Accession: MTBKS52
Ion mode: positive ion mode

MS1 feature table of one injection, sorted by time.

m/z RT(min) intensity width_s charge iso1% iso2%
597.153 5.58 4.9e1 2 - - -
835.260 5.58 4.3e1 3 1 38 -
751.071 5.58 2.4e1 3 - - -
556.153 5.59 1.6e1 3 - - -
666.206 5.59 1.5e1 3 - - -
435.259 5.59 1.3e1 4 - - -
114.969 5.62 1.6e1 5 - - -
154.993 5.62 1.3e1 4 - - -
171.993 5.63 1.3e1 6 - - -
468.237 5.64 2.8e1 3 - - -
660.201 5.66 5.4e1 5 - - -
581.300 5.66 1.4e1 2 - - -
829.191 5.67 1.4e1 4 - - -
563.280 5.67 3.1e1 3 - - -
169.977 5.67 2.2e1 10 - - -
158.003 5.67 1.2e1 5 - - -
419.146 5.69 2.2e1 4 - - -
437.155 5.70 2.3e1 3 - - -
145.930 5.70 1.5e1 8 - - -
159.968 5.70 1.1e1 6 - - -
711.188 5.73 6.0e1 3 - - -
773.258 5.73 4.7e1 4 - - -
186.957 5.73 4.1e1 22 - - -
739.190 5.73 2.3e1 3 - - -
772.217 5.75 2.7e1 4 - - -
285.168 5.77 3.4e1 5 - - -
139.019 5.77 1.2e1 6 - - -
213.148 5.78 5.5e1 3 - - -
141.962 5.78 4.1e1 13 - - -
114.973 5.78 1.4e1 3 - - -
331.080 5.80 5.7e1 3 - - -
467.055 5.81 1.1e1 4 - - -
719.219 5.84 2.4e1 4 - - -
429.146 5.84 1.9e1 3 - - -
468.230 5.86 3.9e1 3 - - -
141.960 5.87 4.4e1 13 - - -
227.023 5.88 2.4e1 5 - - -
1548.945 5.89 1.7e1 4 - - -
114.974 5.89 1.1e1 4 - - -
493.134 5.89 1.3e1 2 - - -
171.151 5.90 1.5e1 3 - - -
100.509 5.91 1.7e1 9 - - -
827.279 5.91 1.1e1 3 - - -
515.247 5.92 2.5e1 4 - - -
329.984 5.94 5.8e1 3 - - -
139.036 5.94 5.0e1 3 - - -
341.137 5.94 2.0e1 4 - - -
689.213 5.95 2.8e1 6 - - -
717.200 5.95 2.0e1 4 - - -
358.139 5.96 5.2e1 3 - - -
111.980 5.99 2.0e1 4 - - -
169.977 6.00 1.3e1 5 - - -
331.084 6.00 1.3e1 3 - - -
115.961 6.00 1.9e1 3 - - -
211.129 6.02 3.6e1 4 - - -
141.962 6.05 3.9e1 6 - - -
158.001 6.05 1.6e1 9 - - -
169.974 6.05 1.5e1 6 - - -
112.954 6.05 1.1e1 5 - - -
110.018 6.06 2.1e1 40 - - -
111.985 6.07 2.0e1 6 - - -
353.084 6.09 4.6e1 3 - - -
145.929 6.09 1.1e1 10 - - -
660.192 6.11 2.8e1 4 - - -
527.147 6.11 2.3e1 4 - - -
114.969 6.11 1.2e1 8 - - -
761.199 6.11 3.3e1 4 - - -
139.991 6.11 1.1e1 12 - - -
186.958 6.12 4.5e1 19 - - -
671.191 6.12 3.0e1 6 - - -
570.327 6.13 1.3e1 9 - - -
393.066 6.14 1.1e1 4 - - -
171.998 6.15 1.2e1 3 - - -
711.189 6.16 1.5e1 5 - - -
115.966 6.17 2.0e1 15 - - -
145.930 6.18 1.3e1 4 - - -
110.019 6.20 1.8e1 5 - - -
659.196 6.25 2.7e1 3 - - -
801.217 6.25 2.4e1 4 1 29 -
114.970 6.26 1.5e1 6 - - -
171.997 6.29 1.7e1 3 - - -
158.000 6.30 1.5e1 5 - - -
599.170 6.31 2.0e1 4 - - -
182.981 6.31 1.5e1 10 - - -
169.975 6.31 1.4e1 10 - - -
527.149 6.31 1.4e1 3 - - -
111.983 6.32 2.6e1 20 - - -
714.283 6.32 2.5e1 3 - - -
115.964 6.32 1.7e1 11 - - -
683.361 6.33 2.9e1 3 - - -
161.134 6.33 2.2e1 4 - - -
481.315 6.33 5.9e1 4 1 40 -
179.142 6.33 5.9e1 3 - - -
301.252 6.33 4.6e1 3 - - -
257.229 6.33 2.3e1 2 - - -
613.153 6.34 2.2e1 3 - - -
139.987 6.34 1.2e1 12 - - -
171.994 6.36 1.1e1 5 - - -
669.177 6.37 4.5e1 3 - - -
145.930 6.37 1.5e1 8 - - -
